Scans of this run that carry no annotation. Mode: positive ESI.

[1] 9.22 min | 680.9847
133.0870 : 5
171.1383 : 100
172.1416 : 12
177.1137 : 5
289.1614 : 4

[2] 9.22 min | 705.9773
171.1381 : 100
172.1421 : 17
177.1150 : 8
199.1668 : 9
227.2011 : 13
333.1857 : 16
419.2407 : 7
702.4925 : 7
703.5063 : 15
705.9766 : 78

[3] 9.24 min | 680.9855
171.1382 : 100
172.1411 : 16

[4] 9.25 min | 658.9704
133.0853 : 5
171.1384 : 100
172.1419 : 13
177.1123 : 6
333.1879 : 4

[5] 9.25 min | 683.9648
171.1385 : 100
172.1411 : 21
401.2308 : 41
402.2328 : 14
421.2415 : 9
680.5124 : 12
681.0132 : 24
681.4564 : 8
681.5139 : 13
683.9650 : 89

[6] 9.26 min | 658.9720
133.0860 : 6
171.1386 : 100
172.1409 : 8
333.1849 : 4
345.2033 : 5

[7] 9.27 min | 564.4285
97.1076 : 3
105.0722 : 3
207.1078 : 3
223.1287 : 3
282.2756 : 4
546.4224 : 3
561.3302 : 3
561.4069 : 5
562.4210 : 3
564.4285 : 100

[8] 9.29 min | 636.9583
127.1109 : 5
171.1386 : 100
172.1421 : 16
177.1121 : 4
411.3617 : 11

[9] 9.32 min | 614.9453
133.0873 : 5
171.1385 : 100
172.1420 : 14
307.1884 : 4
329.2091 : 6

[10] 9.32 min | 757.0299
115.1117 : 3
173.1544 : 14
175.1317 : 3
231.1955 : 6
233.1750 : 3
369.2610 : 3
371.2381 : 3
429.2839 : 3
485.3427 : 3
757.0289 : 100

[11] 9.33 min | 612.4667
109.1014 : 5
133.0849 : 4
171.1392 : 100
172.1423 : 15
177.1105 : 6
329.2092 : 14
377.2156 : 5
421.2389 : 5

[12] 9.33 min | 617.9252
171.1382 : 100
172.1434 : 17
215.1598 : 8
233.0258 : 9
307.1875 : 35
319.1874 : 9
393.9639 : 8
477.9930 : 9
573.3680 : 9
617.9252 : 97

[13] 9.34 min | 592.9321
171.1385 : 100
172.1429 : 14
183.0972 : 4
333.1889 : 5
377.2158 : 5

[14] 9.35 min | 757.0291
115.1113 : 7
117.0908 : 3
173.1539 : 17
231.1938 : 5
347.2699 : 3
369.2632 : 3
427.3040 : 4
471.3052 : 4
755.4408 : 3
757.0294 : 100

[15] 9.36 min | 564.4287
133.0841 : 6
155.1062 : 5
171.1410 : 8
223.1286 : 12
310.3130 : 5
369.3764 : 5
370.3262 : 5
562.3271 : 8
562.4424 : 6
564.4301 : 100

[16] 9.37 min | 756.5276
115.1116 : 6
117.0927 : 4
173.1567 : 11
231.1941 : 3
317.1694 : 4
429.2830 : 3
445.2580 : 4
471.3077 : 4
679.4718 : 4
756.5284 : 100

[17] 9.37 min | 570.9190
109.1005 : 6
127.1120 : 7
147.0151 : 5
171.1383 : 100
172.1417 : 14
199.1469 : 5
289.1751 : 6
377.2177 : 8
441.3096 : 5
464.2667 : 4

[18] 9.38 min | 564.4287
109.0645 : 7
170.9920 : 7
171.1402 : 17
223.1307 : 54
263.2491 : 8
282.2802 : 9
561.3226 : 14
561.4415 : 14
562.3283 : 9
564.4278 : 100

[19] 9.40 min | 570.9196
79.0524 : 11
171.1380 : 100
172.1414 : 10
193.1151 : 9
199.1782 : 8
259.1336 : 11
261.1489 : 13
317.2090 : 10
568.4588 : 13
569.3015 : 10

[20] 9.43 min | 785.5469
173.1552 : 10
214.1503 : 6
231.1958 : 7
369.2576 : 4
371.2406 : 5
501.2826 : 6
502.2950 : 5
782.5468 : 5
783.5528 : 8
785.5469 : 100

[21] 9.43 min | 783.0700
115.1135 : 43
173.1533 : 100
197.1173 : 23
227.1987 : 29
231.1954 : 52
311.2180 : 27
371.2360 : 41
461.2850 : 24
501.2847 : 32
781.5468 : 22

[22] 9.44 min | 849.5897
117.0938 : 14
157.1244 : 11
177.1099 : 10
199.1703 : 100
200.1738 : 15
333.1784 : 9
334.1903 : 10
846.6040 : 9
847.1276 : 9
849.5843 : 29

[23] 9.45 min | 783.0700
115.1118 : 31
117.0896 : 33
139.0735 : 19
173.1539 : 100
174.1560 : 16
185.1344 : 16
199.1702 : 16
227.2023 : 29
231.1950 : 22
371.2420 : 16

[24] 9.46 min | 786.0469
115.1125 : 4
117.0912 : 6
173.1540 : 17
199.1687 : 5
231.1981 : 4
429.2786 : 5
549.4082 : 5
783.5821 : 8
784.5273 : 4
786.0510 : 100

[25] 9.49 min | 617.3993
127.1101 : 8
155.1442 : 11
355.2834 : 35
377.2655 : 24
378.2722 : 8
383.3159 : 20
384.3367 : 7
405.3001 : 12
549.4119 : 100
550.4141 : 57

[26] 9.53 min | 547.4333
155.1421 : 6
263.1620 : 100
264.1667 : 20
265.1684 : 5
355.2870 : 9
547.4315 : 16

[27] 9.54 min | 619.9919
305.1711 : 69
331.9506 : 54
347.2208 : 50
395.9628 : 43
455.9967 : 49
475.9886 : 54
477.9946 : 79
540.0088 : 100
558.0139 : 93
617.4746 : 62

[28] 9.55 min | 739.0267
133.0873 : 6
199.1696 : 100
200.1737 : 12
333.1908 : 7

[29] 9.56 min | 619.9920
199.1716 : 47
277.1384 : 26
305.1728 : 73
306.1793 : 44
347.2205 : 36
455.9962 : 26
477.9920 : 37
540.0051 : 100
558.0089 : 31
617.4668 : 66

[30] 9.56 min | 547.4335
101.0722 : 9
217.1162 : 12
221.1134 : 8
253.2173 : 9
261.1442 : 8
263.1635 : 100
264.1628 : 19
298.3493 : 10
545.4231 : 13
547.4353 : 25

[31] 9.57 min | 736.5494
89.0604 : 8
133.0875 : 6
161.1208 : 5
199.1701 : 100
200.1728 : 15
221.1407 : 6
421.2380 : 5
733.5590 : 9
733.9880 : 5
734.5578 : 7

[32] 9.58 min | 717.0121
117.0942 : 6
177.1154 : 7
199.1696 : 100
200.1720 : 17
243.1954 : 5

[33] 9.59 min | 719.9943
199.1694 : 100
200.1722 : 19
201.1780 : 8
283.2656 : 9
289.1574 : 8
333.1885 : 10
377.2093 : 6
716.5039 : 6
717.5438 : 14
719.9951 : 70

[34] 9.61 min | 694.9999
199.1693 : 100
200.1730 : 17
333.1895 : 7

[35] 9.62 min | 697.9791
199.1696 : 100
200.1724 : 34
237.1512 : 7
333.1915 : 8
377.2145 : 8
385.2325 : 8
401.2310 : 27
402.2350 : 9
695.5319 : 9
697.9789 : 79

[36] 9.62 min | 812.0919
115.1140 : 12
117.0883 : 8
171.1381 : 100
172.1415 : 10
173.1548 : 22
174.1575 : 11
231.1977 : 11
232.1989 : 6
233.1742 : 11
679.4589 : 6

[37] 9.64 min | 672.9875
133.0863 : 5
199.1698 : 100
200.1744 : 12
333.1854 : 5
377.2165 : 4
389.2286 : 7

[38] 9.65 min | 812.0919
115.1123 : 27
117.0903 : 19
171.1381 : 100
172.1423 : 24
173.1534 : 64
174.1591 : 18
231.1980 : 26
233.1762 : 19
311.2198 : 18
371.2426 : 22

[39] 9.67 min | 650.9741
133.0874 : 8
155.1438 : 5
199.1698 : 100
200.1720 : 18
201.1782 : 5
221.1479 : 5
647.4796 : 5

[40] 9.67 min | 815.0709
115.1116 : 10
117.0887 : 4
173.1534 : 13
175.1353 : 4
231.1956 : 8
311.2188 : 4
369.2585 : 4
501.2841 : 4
811.5754 : 4
815.0691 : 100

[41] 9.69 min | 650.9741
117.0893 : 6
159.1226 : 5
199.1696 : 100
199.2060 : 6
200.1740 : 15
255.2291 : 10
333.1902 : 6
647.4778 : 9
648.4314 : 8
648.4904 : 8

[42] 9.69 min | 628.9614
199.1698 : 100
200.1736 : 15
315.1571 : 28
317.1745 : 8
333.1906 : 7
347.2207 : 13
355.0754 : 7
561.4524 : 18
562.4591 : 8
627.4566 : 10

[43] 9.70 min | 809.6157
115.0769 : 23
115.1116 : 20
117.0919 : 29
173.1563 : 100
174.1564 : 18
175.1313 : 15
231.1970 : 35
233.1748 : 22
371.2472 : 15
483.3753 : 14

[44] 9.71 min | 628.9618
95.0883 : 6
155.1438 : 7
177.1095 : 6
199.1696 : 100
200.1750 : 27
315.1559 : 11
317.1651 : 6
345.2042 : 6
347.2162 : 8
377.2220 : 9

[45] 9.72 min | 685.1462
87.0453 : 13
117.0907 : 23
157.1043 : 14
233.1722 : 17
283.2623 : 22
345.2417 : 14
385.2386 : 13
403.2534 : 13
431.2746 : 54
683.5397 : 100

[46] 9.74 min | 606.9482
155.1522 : 8
177.1904 : 7
199.1692 : 100
199.2116 : 7
200.1734 : 10
209.0872 : 7
253.2879 : 6
255.2303 : 7
604.4127 : 17
605.4041 : 8

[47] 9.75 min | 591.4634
151.0166 : 9
279.1514 : 8
283.2619 : 26
284.2637 : 8
291.1530 : 9
291.1982 : 14
563.3765 : 8
588.4043 : 8
588.4730 : 9
591.4586 : 100

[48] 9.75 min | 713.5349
155.1088 : 11
377.2209 : 10
399.2142 : 8
401.2294 : 100
402.2341 : 42
403.2349 : 10
431.2791 : 14
587.4647 : 8
710.5582 : 9
713.5321 : 59

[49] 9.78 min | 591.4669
99.0841 : 62
147.1143 : 51
169.0318 : 53
190.0222 : 56
213.0539 : 52
277.1800 : 62
331.1626 : 49
589.3973 : 93
589.4440 : 63
589.4829 : 100

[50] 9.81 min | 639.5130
279.1465 : 8
283.2666 : 12
301.1413 : 9
327.1879 : 9
343.2291 : 9
493.6645 : 7
637.1762 : 10
637.3873 : 10
637.5419 : 17
639.5160 : 100

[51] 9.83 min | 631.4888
171.1331 : 8
181.0788 : 12
199.1700 : 12
255.2357 : 9
319.1934 : 13
345.2411 : 12
347.2201 : 100
348.2240 : 18
629.4763 : 14
631.4872 : 15

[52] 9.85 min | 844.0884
173.1531 : 15
255.2310 : 17
256.2367 : 13
371.2430 : 8
421.2352 : 6
772.5708 : 6
840.5970 : 10
841.6036 : 15
842.5625 : 8
844.0897 : 100

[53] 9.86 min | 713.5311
401.2313 : 100
402.2309 : 20
403.2424 : 7
429.2525 : 5
431.2814 : 10
587.4652 : 16
588.4590 : 5
647.4184 : 5
710.5546 : 6
713.5317 : 45

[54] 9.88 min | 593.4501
85.0984 : 7
91.0471 : 6
227.2046 : 7
255.2291 : 14
256.2324 : 10
371.2428 : 6
397.2768 : 6
563.3766 : 9
591.4614 : 17
593.4477 : 100

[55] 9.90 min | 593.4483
195.9724 : 5
223.1304 : 8
227.1991 : 6
255.2323 : 14
256.2394 : 8
283.2615 : 5
431.3031 : 4
486.4872 : 4
487.3143 : 6
593.4481 : 100

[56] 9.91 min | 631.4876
109.0998 : 8
195.9684 : 10
209.0773 : 19
317.1713 : 15
319.1877 : 7
320.1888 : 8
347.2198 : 100
348.2242 : 30
349.2245 : 16
631.4892 : 32

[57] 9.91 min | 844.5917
137.1022 : 11
173.1569 : 13
228.2050 : 11
283.2608 : 15
378.9641 : 9
840.9119 : 12
841.5930 : 12
842.5806 : 11
843.0684 : 16
844.5957 : 100

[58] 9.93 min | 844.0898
115.1120 : 12
117.0891 : 11
123.0415 : 9
173.1571 : 17
226.9510 : 10
283.2617 : 17
841.5570 : 12
841.9056 : 13
842.2438 : 10
844.0887 : 100

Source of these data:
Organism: Homo sapiens
Acquired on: maXis
Preparation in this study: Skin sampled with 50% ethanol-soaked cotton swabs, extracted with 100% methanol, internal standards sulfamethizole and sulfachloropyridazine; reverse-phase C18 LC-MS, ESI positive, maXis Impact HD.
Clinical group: transplant recipients, chronic illness
Material: face skin swab
Side: Right
Method: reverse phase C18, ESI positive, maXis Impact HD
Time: clinic visit
Treatment: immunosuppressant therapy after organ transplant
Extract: methanol 100%
Dataset: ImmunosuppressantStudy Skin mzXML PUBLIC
